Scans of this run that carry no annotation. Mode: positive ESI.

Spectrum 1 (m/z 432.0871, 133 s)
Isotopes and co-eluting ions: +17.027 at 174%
{91.0579, 100}
{362.0256, 46}
{95.0194, 24}
{167.0238, 23}
{214.1463, 23}
{91.0529, 23}

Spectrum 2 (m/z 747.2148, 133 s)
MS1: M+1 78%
{59.0613, 100}
{230.8229, 11}
{301.2120, 11}
{276.8922, 11}
{66.9354, 10}
{236.8445, 10}
{90.0962, 10}

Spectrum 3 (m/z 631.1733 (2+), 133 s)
{91.0580, 100}
{73.0476, 21}
{167.0553, 17}
{358.0681, 15}
{356.0707, 14}
{286.0097, 11}
{357.0665, 11}
{287.0062, 11}
{223.0630, 9}
{300.0613, 8}
{92.0573, 8}
{285.0097, 8}
{224.0639, 8}
{355.0697, 8}

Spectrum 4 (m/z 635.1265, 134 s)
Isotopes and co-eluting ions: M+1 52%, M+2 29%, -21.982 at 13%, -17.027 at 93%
{500.2510, 100}
{511.7876, 82}
{299.1708, 77}
{463.0436, 75}
{69.0333, 65}

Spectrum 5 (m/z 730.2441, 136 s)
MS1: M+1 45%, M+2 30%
{653.7583, 100}
{224.7882, 98}
{130.1333, 96}
{231.2057, 84}
{131.0908, 76}
{53.0408, 68}

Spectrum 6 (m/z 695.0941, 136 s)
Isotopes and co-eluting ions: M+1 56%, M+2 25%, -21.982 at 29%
{325.1504, 100}
{695.0981, 90}
{379.2819, 86}
{438.7265, 81}
{54.9645, 73}
{252.9231, 72}
{63.9914, 67}
{88.1228, 66}

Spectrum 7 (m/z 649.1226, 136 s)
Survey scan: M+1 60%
{606.8860, 100}
{544.3128, 99}
{459.2874, 98}
{360.2776, 92}
{95.9933, 88}
{60.8943, 82}
{67.0277, 73}
{66.0233, 71}

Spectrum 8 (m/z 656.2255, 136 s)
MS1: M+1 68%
{91.0580, 100}
{406.7548, 88}
{196.8857, 85}
{430.3298, 85}
{205.2276, 85}
{54.9147, 56}

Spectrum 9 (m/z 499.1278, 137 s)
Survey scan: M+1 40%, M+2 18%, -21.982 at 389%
{499.1266, 100}
{92.1616, 19}
{84.9681, 15}
{95.8585, 14}
{67.5592, 13}
{52.2029, 13}
{61.1261, 12}
{53.8232, 12}

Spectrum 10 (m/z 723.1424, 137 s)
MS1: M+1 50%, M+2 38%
{335.3481, 100}
{215.0675, 97}
{185.2253, 96}
{120.0357, 95}
{489.1594, 94}
{241.1793, 93}
{102.0040, 90}
{215.7883, 84}
{120.8416, 79}

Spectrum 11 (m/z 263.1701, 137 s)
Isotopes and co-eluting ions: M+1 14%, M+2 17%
{119.0191, 100}
{161.0660, 86}
{179.0763, 74}
{137.0294, 65}
{161.0412, 14}
{101.0088, 12}
{71.0634, 6}

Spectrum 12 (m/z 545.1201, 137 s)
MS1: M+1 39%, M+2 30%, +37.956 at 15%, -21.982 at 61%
{317.8659, 100}
{105.0478, 89}
{501.4639, 86}
{319.8695, 83}
{62.8910, 73}

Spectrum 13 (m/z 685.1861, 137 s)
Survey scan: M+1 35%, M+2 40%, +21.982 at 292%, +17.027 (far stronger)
{91.0578, 100}
{97.8769, 81}
{404.5945, 79}
{180.9812, 70}
{93.6421, 66}
{131.2487, 64}
{126.6450, 63}
{82.4915, 61}
{68.8231, 58}

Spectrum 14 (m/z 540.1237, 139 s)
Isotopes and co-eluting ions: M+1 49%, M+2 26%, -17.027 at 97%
{91.0579, 100}
{418.9962, 77}
{223.0637, 23}
{299.0616, 22}
{73.0475, 22}
{167.0555, 17}
{138.1296, 12}
{177.1236, 11}

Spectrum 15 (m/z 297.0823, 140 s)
{283.0304, 100}
{281.0510, 30}
{91.0580, 24}
{266.9976, 16}
{237.0808, 15}
{225.0430, 12}
{256.2633, 8}
{73.0478, 7}

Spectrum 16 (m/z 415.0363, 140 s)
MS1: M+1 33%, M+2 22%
{91.0580, 100}
{344.9765, 67}
{73.0476, 25}
{355.0697, 25}
{285.0099, 13}
{415.0359, 12}
{119.0856, 4}

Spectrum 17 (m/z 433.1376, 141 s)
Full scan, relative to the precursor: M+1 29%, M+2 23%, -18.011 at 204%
{91.0580, 100}
{344.9749, 24}
{359.0274, 19}
{73.0474, 17}
{346.9732, 10}
{363.0230, 10}
{121.0570, 10}
{348.0386, 9}
{248.9685, 9}
{260.9173, 9}
{239.8269, 9}
{355.7370, 8}
{385.7158, 8}
{104.9920, 8}

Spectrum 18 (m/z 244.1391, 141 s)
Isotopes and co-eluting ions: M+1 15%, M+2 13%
{119.0191, 100}
{161.0658, 76}
{179.0763, 68}
{137.0295, 63}
{142.0349, 63}
{160.0454, 30}
{101.0092, 9}
{228.0405, 7}
{226.0623, 5}
{203.1128, 4}

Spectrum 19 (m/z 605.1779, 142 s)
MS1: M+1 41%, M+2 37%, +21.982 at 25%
{533.3055, 100}
{416.3666, 97}
{130.9061, 93}
{529.0846, 92}

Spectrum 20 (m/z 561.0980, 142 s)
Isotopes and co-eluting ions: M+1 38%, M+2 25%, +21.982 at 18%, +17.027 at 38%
{447.0442, 100}
{207.9856, 58}
{453.1937, 52}
{57.0451, 38}

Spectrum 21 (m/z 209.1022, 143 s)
{167.0554, 100}
{135.0805, 34}
{149.0233, 33}
{149.0442, 8}
{209.1018, 6}
{169.0345, 5}

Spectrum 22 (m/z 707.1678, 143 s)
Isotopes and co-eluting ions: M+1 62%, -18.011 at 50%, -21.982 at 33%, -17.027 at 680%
{509.4453, 100}
{565.6068, 96}
{155.0798, 95}
{376.2538, 93}
{474.6622, 88}
{511.7907, 86}
{419.2186, 85}
{376.9024, 83}
{91.0576, 73}

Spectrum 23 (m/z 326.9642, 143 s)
{92.1614, 100}
{225.0414, 86}
{64.7215, 43}
{50.4039, 41}
{52.4794, 40}

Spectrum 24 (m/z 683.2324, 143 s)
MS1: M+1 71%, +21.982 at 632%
{92.1616, 100}
{347.9269, 78}
{185.3362, 68}
{126.5773, 57}
{50.8702, 53}
{53.4974, 51}

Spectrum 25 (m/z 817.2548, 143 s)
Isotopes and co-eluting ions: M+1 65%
{59.0612, 100}
{619.4114, 8}
{562.0538, 8}
{380.9363, 8}
{704.0034, 8}
{778.6122, 8}

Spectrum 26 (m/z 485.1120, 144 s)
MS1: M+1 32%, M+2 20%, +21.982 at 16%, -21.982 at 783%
{485.1071, 100}
{351.9784, 41}
{277.0786, 40}
{242.0027, 39}
{412.4244, 38}
{225.2279, 36}
{351.9305, 35}
{62.0720, 28}
{51.0803, 28}

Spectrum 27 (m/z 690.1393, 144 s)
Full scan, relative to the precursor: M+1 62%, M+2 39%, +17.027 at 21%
{534.9714, 100}
{91.0579, 90}
{167.0554, 68}
{460.9468, 33}
{264.2152, 27}
{382.8673, 25}
{57.9814, 17}

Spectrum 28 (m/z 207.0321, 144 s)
{142.9885, 100}
{66.9609, 89}
{89.8649, 88}
{161.0982, 86}

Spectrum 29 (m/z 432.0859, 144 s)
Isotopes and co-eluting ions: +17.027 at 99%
{91.0580, 100}
{362.0256, 65}
{167.0561, 39}
{73.0473, 36}
{357.1737, 32}
{65.8817, 30}
{349.4085, 30}

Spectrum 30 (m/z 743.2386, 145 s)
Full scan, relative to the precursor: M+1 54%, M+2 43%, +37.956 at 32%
{59.0612, 100}
{230.7055, 8}
{453.5509, 8}
{147.9235, 8}
{136.6207, 8}

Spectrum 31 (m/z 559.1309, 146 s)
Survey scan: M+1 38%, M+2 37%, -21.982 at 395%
{559.1322, 100}
{91.1932, 55}
{131.4311, 55}
{385.8735, 54}
{240.5175, 53}
{182.6714, 51}
{61.9502, 48}
{76.2400, 44}

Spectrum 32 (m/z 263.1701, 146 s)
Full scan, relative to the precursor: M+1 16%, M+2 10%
{119.0192, 100}
{161.0659, 98}
{179.0763, 78}
{137.0296, 61}
{161.0415, 16}
{101.0089, 11}
{179.0521, 9}
{229.2419, 6}
{98.0458, 5}
{128.9366, 5}
{153.8333, 5}
{56.9575, 5}
{54.9843, 4}

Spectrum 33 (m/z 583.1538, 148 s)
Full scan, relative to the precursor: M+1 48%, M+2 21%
{91.0580, 100}
{330.9509, 19}
{135.0795, 16}
{91.0866, 14}

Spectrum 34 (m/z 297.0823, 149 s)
{283.0305, 100}
{281.0514, 34}
{91.0579, 22}
{256.2632, 18}
{266.9987, 16}
{225.0427, 13}
{237.0796, 13}
{73.0475, 7}
{283.0002, 6}
{265.0200, 5}
{62.9472, 4}
{91.1196, 4}

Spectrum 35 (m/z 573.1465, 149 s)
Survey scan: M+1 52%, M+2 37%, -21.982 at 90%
{573.1463, 100}
{237.0116, 21}
{272.1042, 19}
{178.2275, 18}
{98.1139, 16}

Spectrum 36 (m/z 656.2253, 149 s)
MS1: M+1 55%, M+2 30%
{91.0579, 100}
{59.0664, 64}
{71.9080, 63}
{76.0768, 62}

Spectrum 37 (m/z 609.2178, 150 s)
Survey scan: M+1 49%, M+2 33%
{59.0613, 100}

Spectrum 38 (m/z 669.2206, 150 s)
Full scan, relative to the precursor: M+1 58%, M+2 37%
{59.0613, 100}
{91.0583, 4}

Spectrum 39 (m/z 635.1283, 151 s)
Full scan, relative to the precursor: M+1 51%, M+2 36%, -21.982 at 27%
{635.1308, 100}
{91.0581, 37}
{191.8707, 11}
{165.8110, 11}
{93.0545, 11}
{99.9116, 11}

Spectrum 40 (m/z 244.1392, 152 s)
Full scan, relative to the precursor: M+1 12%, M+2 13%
{119.0191, 100}
{161.0659, 98}
{179.0763, 84}
{137.0296, 68}
{142.0350, 63}
{160.0454, 39}
{101.0089, 9}
{184.0819, 6}
{161.0409, 5}
{203.1121, 5}

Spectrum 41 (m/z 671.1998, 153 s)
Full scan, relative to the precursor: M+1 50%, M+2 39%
{59.0613, 100}
{91.0580, 21}
{404.6818, 16}
{496.8214, 15}
{170.0603, 13}

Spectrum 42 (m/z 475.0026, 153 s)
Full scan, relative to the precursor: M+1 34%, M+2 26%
{91.0580, 100}
{353.3828, 16}
{324.9249, 14}
{458.7161, 13}
{294.8678, 12}
{73.0328, 12}
{96.0483, 12}

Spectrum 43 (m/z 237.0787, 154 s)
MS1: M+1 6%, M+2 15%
{237.0791, 100}
{223.0620, 15}
{181.1680, 12}
{112.0778, 10}
{66.9980, 9}
{65.0741, 9}
{53.9685, 8}

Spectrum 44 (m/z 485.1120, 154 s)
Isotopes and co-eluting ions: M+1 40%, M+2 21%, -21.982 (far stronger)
{92.1622, 100}
{347.4404, 56}
{97.0825, 55}
{237.3222, 51}
{80.7229, 47}
{55.8011, 46}

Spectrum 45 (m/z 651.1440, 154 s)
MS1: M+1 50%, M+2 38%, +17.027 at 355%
{359.0293, 100}
{91.0582, 60}
{148.8092, 54}
{217.9501, 49}
{176.7837, 42}
{79.0458, 42}
{66.0742, 40}
{61.0750, 38}

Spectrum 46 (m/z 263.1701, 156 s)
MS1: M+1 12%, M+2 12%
{119.0191, 100}
{161.0658, 98}
{179.0764, 89}
{137.0296, 62}
{161.0415, 16}
{179.0518, 9}
{101.0090, 8}
{143.0550, 6}
{188.9673, 5}
{203.1119, 5}
{175.9240, 5}
{91.1106, 5}

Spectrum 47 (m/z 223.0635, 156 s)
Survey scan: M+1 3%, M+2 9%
{223.0635, 100}
{207.0327, 23}
{91.0574, 7}
{53.9725, 5}

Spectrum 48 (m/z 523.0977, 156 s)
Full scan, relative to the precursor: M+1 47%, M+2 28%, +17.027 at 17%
{91.0580, 100}
{359.0292, 26}
{73.0476, 23}
{167.0556, 18}
{216.9772, 16}
{249.0284, 15}

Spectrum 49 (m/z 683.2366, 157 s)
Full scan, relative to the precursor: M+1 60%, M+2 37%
{59.0612, 100}
{676.7166, 24}
{567.8013, 23}
{151.8587, 21}
{136.1116, 19}
{445.4910, 18}

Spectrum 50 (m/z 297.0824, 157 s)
{283.0299, 100}
{91.0581, 25}
{281.0529, 19}
{266.9991, 19}
{256.2635, 14}
{225.0424, 13}
{73.0475, 8}
{60.8952, 5}
{57.9835, 5}

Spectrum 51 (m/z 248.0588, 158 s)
{225.0429, 100}
{104.9926, 46}
{240.2846, 35}
{148.0737, 34}
{215.0379, 32}

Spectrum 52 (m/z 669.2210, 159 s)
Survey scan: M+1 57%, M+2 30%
{59.0614, 100}
{91.0581, 41}
{167.0557, 29}
{506.3841, 16}
{644.8458, 16}
{548.7266, 15}
{112.9282, 15}
{65.9923, 12}

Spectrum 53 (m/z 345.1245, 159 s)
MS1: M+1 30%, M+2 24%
{261.0303, 100}
{318.7264, 18}
{135.1417, 14}
{175.9037, 14}
{262.0602, 14}
{337.7291, 14}
{108.0799, 12}
{110.0640, 12}

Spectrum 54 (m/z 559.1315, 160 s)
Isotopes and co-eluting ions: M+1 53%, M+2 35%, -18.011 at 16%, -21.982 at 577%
{333.4079, 100}
{318.7820, 94}
{255.1695, 86}
{122.9699, 86}
{546.6788, 81}

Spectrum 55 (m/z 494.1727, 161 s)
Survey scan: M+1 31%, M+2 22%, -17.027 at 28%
{255.9337, 100}
{308.8856, 83}
{245.0117, 82}
{314.9682, 76}
{96.0990, 74}

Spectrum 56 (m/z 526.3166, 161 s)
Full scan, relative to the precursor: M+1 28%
{161.3552, 100}
{209.3439, 96}
{266.8429, 95}
{181.3050, 95}
{156.8629, 90}
{104.6147, 81}
{96.4254, 77}
{80.7392, 76}
{58.1359, 76}
{69.4474, 74}
{84.6867, 73}
{73.6157, 69}
{52.1346, 69}
{57.1669, 66}

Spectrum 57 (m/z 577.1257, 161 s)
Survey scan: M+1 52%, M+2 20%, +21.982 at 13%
{406.9528, 100}
{320.0188, 94}
{131.1083, 79}
{118.5676, 77}
{82.6718, 74}
{128.5671, 70}
{70.5206, 67}
{64.2998, 63}

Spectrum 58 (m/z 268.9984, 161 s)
{104.9926, 100}
{152.1759, 29}
{66.8821, 23}

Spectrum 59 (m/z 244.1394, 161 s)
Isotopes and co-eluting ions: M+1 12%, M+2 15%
{119.0192, 100}
{161.0659, 90}
{179.0764, 81}
{137.0296, 71}
{142.0351, 66}
{160.0456, 32}
{101.0092, 10}
{161.0417, 5}
{184.0815, 4}

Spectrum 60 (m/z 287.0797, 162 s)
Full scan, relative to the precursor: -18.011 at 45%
{277.8217, 100}
{175.1173, 84}
{146.9020, 78}
{86.9999, 71}

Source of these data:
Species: Homo sapiens
Acquired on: Thermo Scientific Q Exactive Orbitrap
Time: 6 months after transplantation
Material: cerebrospinal fluid
Clinical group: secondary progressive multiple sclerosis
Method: lipidomics positive mode
Treatment: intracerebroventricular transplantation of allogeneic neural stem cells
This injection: time group: FU6
Project: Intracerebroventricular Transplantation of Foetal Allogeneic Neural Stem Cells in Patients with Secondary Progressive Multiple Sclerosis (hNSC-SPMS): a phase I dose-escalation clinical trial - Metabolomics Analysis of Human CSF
